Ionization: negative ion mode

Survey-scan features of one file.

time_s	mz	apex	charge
575	136.895	4.1e0	-
576	215.168	8.1e0	-
577	496.750	1.0e1	-
577	300.796	9.0e0	-
577	127.933	5.1e0	-
579	245.824	4.1e0	-
581	148.902	1.8e1	-
581	308.780	8.6e0	-
581	256.828	7.1e0	-
581	312.778	6.1e0	-
582	189.891	9.1e0	-
582	342.852	9.1e0	-
582	261.828	7.1e0	-
585	137.009	1.8e1	-
585	102.944	1.7e1	-
587	144.923	1.8e1	-
587	243.194	7.1e0	-
587	627.654	4.1e0	-
591	118.933	5.8e0	-
591	342.844	5.1e0	-
591	129.936	5.1e0	-
592	188.888	1.1e1	-
593	174.865	1.8e1	-
594	117.928	1.3e1	-
595	142.899	1.5e1	-
595	183.006	6.7e0	-
596	145.902	1.6e1	-
596	190.886	1.0e1	-
596	261.818	8.1e0	-
596	310.796	4.1e0	-
597	307.798	9.6e0	-
597	187.893	6.1e0	-
598	186.890	7.1e0	-
599	102.948	1.4e1	-
600	112.987	1.0e1	-
600	114.934	9.1e0	-
601	192.893	9.1e0	-
602	144.925	1.4e1	-
602	102.933	1.3e1	-
602	188.886	9.0e0	-
603	270.863	9.1e0	-
603	144.930	8.6e0	-
604	220.839	5.1e0	-
604	388.824	3.0e0	-
608	125.927	7.1e0	-
609	259.826	9.1e0	-
609	227.170	5.1e0	-
611	270.870	1.2e1	-
611	250.946	8.1e0	-
612	265.157	6.1e0	-
614	174.866	1.8e1	-
614	127.929	4.1e0	-
616	187.887	9.1e0	-
616	302.785	8.1e0	-
619	262.822	1.1e1	-
619	190.921	1.0e1	-
621	261.821	9.1e0	-
621	250.943	7.2e0	-
621	129.937	5.1e0	-
622	145.901	1.0e1	-
623	142.897	1.1e1	-
623	304.793	9.1e0	-
625	270.872	1.3e1	-
625	189.889	5.1e0	-
626	259.821	1.2e1	-
627	140.902	1.8e1	-
627	305.784	7.1e0	-
628	148.901	1.5e1	-
628	249.153	1.1e1	-
628	241.178	6.1e0	-
629	186.891	8.9e0	-
631	344.861	1.6e1	-
634	240.875	7.1e0	-
635	192.895	8.1e0	-
635	238.873	5.1e0	-
635	180.856	4.1e0	-
636	146.931	8.8e0	-
637	142.904	6.6e0	-
637	127.932	5.1e0	-
637	134.900	5.1e0	-
637	103.925	5.1e0	-
638	340.860	7.1e0	-
640	246.938	7.1e0	-
641	184.898	8.8e0	-
641	102.931	4.1e0	-
642	114.936	7.9e0	-
642	125.933	6.1e0	-
643	542.742	8.1e0	-
644	199.855	5.1e0	-
645	174.868	1.3e1	-
645	101.935	7.1e0	-
646	102.940	1.3e1	-
646	190.886	1.2e1	-
646	148.901	1.1e1	-
648	483.706	4.1e0	-
650	112.986	1.3e1	-
650	140.899	1.3e1	-
650	142.901	1.0e1	-
650	265.147	9.6e0	-
650	200.862	4.1e0	-
